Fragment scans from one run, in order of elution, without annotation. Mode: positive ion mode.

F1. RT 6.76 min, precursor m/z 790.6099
Product m/z	I
184.073	1382
185.077	457
186.079	421
292.300	162
361.274	2350
364.262	184
387.291	552
390.278	1389
605.553	2451
609.526	1284
649.522	1039
732.534	157
750.551	6235
790.614	10000

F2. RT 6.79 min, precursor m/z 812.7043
Product m/z	I
125.000	221
184.074	10000
185.077	2718
186.078	901
627.532	250
810.018	669

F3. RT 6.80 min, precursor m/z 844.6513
Product m/z	I
184.074	2451
627.539	189
649.514	1188
651.538	1625
679.555	494
703.572	916
762.592	229
773.517	1036
774.588	187
786.603	9546
812.611	10000
820.590	3416
832.584	9346
844.651	2427

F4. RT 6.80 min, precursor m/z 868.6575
Product m/z	I
184.074	1725
649.517	233
651.539	302
703.567	389
727.562	637
773.511	231
786.602	3708
810.603	10000
812.612	2008
820.596	641
832.584	1897
844.631	1157
868.650	3000

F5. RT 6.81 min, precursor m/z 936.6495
Product m/z	I
184.074	2294
651.530	135
683.596	118
703.574	201
727.570	654
786.600	2021
810.607	10000
812.607	1271
820.595	263
832.585	907
844.599	176
844.654	306
868.650	2625
936.653	8105

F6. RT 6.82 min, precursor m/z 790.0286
Product m/z	I
184.074	3823
185.076	309
186.082	197
387.290	201
388.299	225
414.310	188
605.550	393
636.542	565
649.521	196
651.534	6665
653.542	1726
719.578	1245
777.552	1447
777.645	10000

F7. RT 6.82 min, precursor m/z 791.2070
Product m/z	I
184.074	2343
185.073	248
186.080	232
417.297	235
605.551	1320
606.551	314
636.553	670
649.514	591
651.537	8096
653.541	1821
719.578	1313
777.573	2803
777.645	10000
789.612	2020

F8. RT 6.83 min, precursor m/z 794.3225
Product m/z	I
341.307	163
342.310	231
343.314	111
354.281	102
355.285	157
386.278	119
651.535	3035
652.540	5381
653.542	10000
655.217	328
792.031	258

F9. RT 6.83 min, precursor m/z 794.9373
Product m/z	I
651.537	929
652.541	1722
653.543	10000
654.550	1251

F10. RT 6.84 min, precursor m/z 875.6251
Product m/z	I
184.074	670
185.078	184
225.100	212
341.306	133
446.303	140
629.554	252
651.536	9468
673.519	3198
691.535	199
771.491	2112
774.548	1107
814.539	10000
814.617	4841
875.628	2673

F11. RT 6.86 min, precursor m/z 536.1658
Product m/z	I
147.065	245
149.045	822
167.056	1072
223.063	342
225.042	255
239.094	566
281.049	1655
299.062	8657
344.979	989
359.031	1106
415.035	2097
503.108	2905
519.139	2671
536.167	10000

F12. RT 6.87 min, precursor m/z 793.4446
Product m/z	I
341.307	351
342.310	305
355.284	249
386.280	219
650.462	373
651.536	3962
652.538	10000
653.607	334
654.013	423
654.209	512
654.232	280
654.597	431
744.593	223
791.032	341

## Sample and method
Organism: Mus musculus
Material: retinal tissue
Method: QTOF positive mode
Time: 1 year old
Sex: female
Dataset: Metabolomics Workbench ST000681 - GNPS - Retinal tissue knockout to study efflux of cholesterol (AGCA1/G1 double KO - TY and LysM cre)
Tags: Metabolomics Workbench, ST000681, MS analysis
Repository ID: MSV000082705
